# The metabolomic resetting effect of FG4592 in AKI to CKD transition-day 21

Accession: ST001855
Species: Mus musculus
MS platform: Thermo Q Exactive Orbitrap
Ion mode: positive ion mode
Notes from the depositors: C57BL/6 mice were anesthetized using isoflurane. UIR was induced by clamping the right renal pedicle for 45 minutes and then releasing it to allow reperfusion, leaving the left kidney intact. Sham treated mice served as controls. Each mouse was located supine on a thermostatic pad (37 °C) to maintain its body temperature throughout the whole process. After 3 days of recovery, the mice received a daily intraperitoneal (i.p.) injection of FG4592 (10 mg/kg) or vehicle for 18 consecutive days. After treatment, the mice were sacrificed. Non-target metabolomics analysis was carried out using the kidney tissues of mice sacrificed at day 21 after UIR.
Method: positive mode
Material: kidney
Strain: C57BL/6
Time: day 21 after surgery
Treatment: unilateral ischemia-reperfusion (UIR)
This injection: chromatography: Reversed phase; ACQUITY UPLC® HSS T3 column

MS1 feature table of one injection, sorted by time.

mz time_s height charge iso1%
187.1 639 3.3e5 - -
132.1 640 2.8e6 1 7
335.2 640 2.3e6 1 19
123.1 640 1.2e6 - -
317.2 640 1.1e6 - -
551.2 640 5.5e5 1 31
529.2 640 5.0e5 1 37
388.3 640 4.5e5 - -
114.1 640 4.4e5 - -
546.3 640 3.5e5 - -
111.1 640 3.4e5 - -
119.1 640 2.6e5 - -
168.1 640 1.9e5 - -
540.3 642 1.7e6 - -
174.1 642 3.3e5 - -
153.1 642 2.7e5 - -
152.1 642 2.2e5 - -
144.1 643 9.9e5 1 19
101.1 643 5.8e5 - -
132.1 645 2.9e6 1 6
133.1 645 2.5e6 1 3
101.1 645 1.8e6 - -
366.2 645 1.4e6 - -
181.1 645 9.9e5 - -
193.1 645 5.3e5 - -
200.0 645 3.2e5 - -
163.1 645 3.2e5 - -
202.0 645 2.7e5 - -
117.1 645 2.2e5 - -
128.1 648 9.2e5 - -
130.1 648 6.4e5 - -
112.0 648 6.4e5 - -
144.1 648 6.1e5 - -
111.1 648 4.1e5 - -
123.1 650 1.1e6 - -
101.1 650 7.6e5 - -
132.1 650 4.3e5 - -
191.1 650 3.4e5 - -
388.2 650 3.0e5 - -
438.3 650 2.9e5 - -
191.1 650 2.7e5 - -
135.1 651 2.4e6 1 12
395.2 651 2.1e6 - -
378.2 651 1.6e6 - -
228.6 651 1.2e6 - -
224.1 651 5.7e5 - -
191.1 651 4.4e5 1 20
778.4 651 3.7e5 1 49
208.1 651 3.6e5 - -
237.1 651 3.5e5 1 25
156.1 651 3.1e5 - -
229.1 651 3.0e5 - -
402.2 651 2.9e5 - -
257.1 651 2.0e5 - -
249.2 651 1.9e5 - -
158.1 653 4.8e5 - -
299.1 653 3.5e5 - -
125.1 653 2.0e5 - -
136.1 654 1.0e6 - -
112.0 654 6.6e5 - -
107.1 654 5.2e5 - -
176.1 654 2.8e5 - -
123.1 656 1.0e6 - -
219.2 656 9.4e5 1 16
199.2 656 5.2e5 - -
146.1 656 3.3e5 - -
121.0 656 3.0e5 - -
237.2 656 2.8e5 - -
212.2 657 7.7e5 - -
357.3 657 7.5e5 - -
735.4 657 4.5e5 - -
151.1 657 3.9e5 - -
111.1 657 3.9e5 - -
144.1 659 1.0e6 - -
112.0 659 8.3e5 - -
551.2 659 6.2e5 - -
529.2 659 4.6e5 - -
110.5 659 4.1e5 - -
128.1 659 3.4e5 - -
317.2 659 3.2e5 - -
289.1 659 3.0e5 - -
393.2 659 2.8e5 - -
125.1 659 2.4e5 - -
205.1 660 1.9e6 - -
123.1 660 1.1e6 - -
111.0 660 1.0e6 - -
466.2 660 4.9e5 - -
200.2 660 4.1e5 - -
438.3 660 3.5e5 - -
172.1 660 2.4e5 - -
132.1 662 2.7e6 - -
423.3 662 1.3e6 - -
845.4 662 8.7e5 - -
469.3 662 7.6e5 - -
256.3 662 6.8e5 - -
681.3 662 5.4e5 - -
441.3 662 4.6e5 - -
765.4 662 4.1e5 - -
221.1 662 3.3e5 - -
128.1 662 3.0e5 - -
706.4 662 2.9e5 - -
185.1 662 2.5e5 - -
169.1 662 2.2e5 - -
111.1 663 5.0e5 - -
200.2 663 4.5e5 - -
232.1 663 3.3e5 - -
504.3 665 9.1e5 - -
194.1 665 6.8e5 1 14
335.2 665 6.5e5 - -
151.1 665 5.3e5 - -
193.1 665 3.7e5 - -
128.1 665 3.7e5 - -
257.2 665 2.8e5 - -
421.2 665 2.7e5 - -
222.1 665 2.5e5 - -
152.1 665 2.1e5 - -
149.1 665 1.8e5 - -
114.1 666 1.4e6 1 10
112.0 666 7.5e5 - -
140.1 666 6.5e5 - -
141.1 666 4.0e5 - -
138.1 666 3.4e5 - -
568.3 666 2.1e5 - -
110.5 668 4.0e5 - -
121.0 668 3.1e5 - -
779.4 668 3.0e5 - -
537.3 669 2.0e6 - -
123.1 669 1.1e6 - -
200.0 669 7.9e5 - -
391.3 669 7.7e5 - -
160.1 669 6.3e5 - -
151.1 669 5.3e5 - -
347.2 669 5.1e5 - -
295.2 669 3.2e5 - -
257.2 669 2.8e5 - -
313.2 669 2.5e5 - -
178.1 669 2.3e5 - -
238.2 669 2.1e5 - -
114.1 671 4.5e5 - -
280.2 673 3.2e6 - -
132.1 673 2.5e6 - -
137.0 673 2.0e6 1 11
199.2 673 5.2e5 1 17
129.1 673 3.6e5 - -
316.3 673 2.9e5 - -
206.1 673 2.7e5 - -
230.2 673 1.8e5 - -
99.5 673 1.8e5 - -
118.1 674 3.6e6 1 7
331.2 674 2.4e6 1 22
171.1 674 2.0e6 1 12
123.1 674 9.1e5 - -
101.1 674 8.1e5 - -
139.0 674 7.9e5 - -
153.0 674 5.9e5 - -
114.1 674 4.6e5 - -
150.1 674 3.5e5 - -
168.1 674 2.2e5 - -
130.1 674 1.8e5 - -
137.0 676 2.3e6 1 9
110.5 676 3.8e5 - -
596.3 676 3.5e5 - -
117.1 676 2.4e5 - -
202.2 677 2.5e6 - -
171.1 677 2.2e6 1 11
734.4 677 2.0e6 1 46
114.1 677 1.5e6 - -
131.5 677 1.1e6 - -
778.4 677 5.8e5 - -
158.1 677 4.8e5 1 18
141.1 677 4.3e5 - -
596.8 677 2.8e5 - -
164.1 677 2.5e5 - -
286.2 677 2.2e5 - -
803.4 677 2.1e5 - -
806.4 679 2.6e6 1 51
137.0 679 2.1e6 - -
136.0 679 7.3e5 - -
582.8 679 2.5e5 - -
125.1 679 2.4e5 - -
312.2 680 2.2e6 - -
166.1 680 1.3e6 - -
144.1 680 1.2e6 - -
101.1 680 8.9e5 - -
159.1 680 6.8e5 - -
169.1 680 4.8e5 - -
228.2 680 3.5e5 - -
582.3 680 2.9e5 - -
154.0 680 2.4e5 - -
152.1 680 2.2e5 - -
168.1 680 2.2e5 - -
183.1 680 2.1e5 - -
158.1 680 2.1e5 - -
155.0 682 3.2e6 1 13
416.2 682 1.5e6 - -
151.1 682 5.4e5 - -
169.1 682 4.1e5 - -
174.1 682 2.9e5 - -
185.1 682 2.6e5 - -
762.2 682 2.3e5 - -
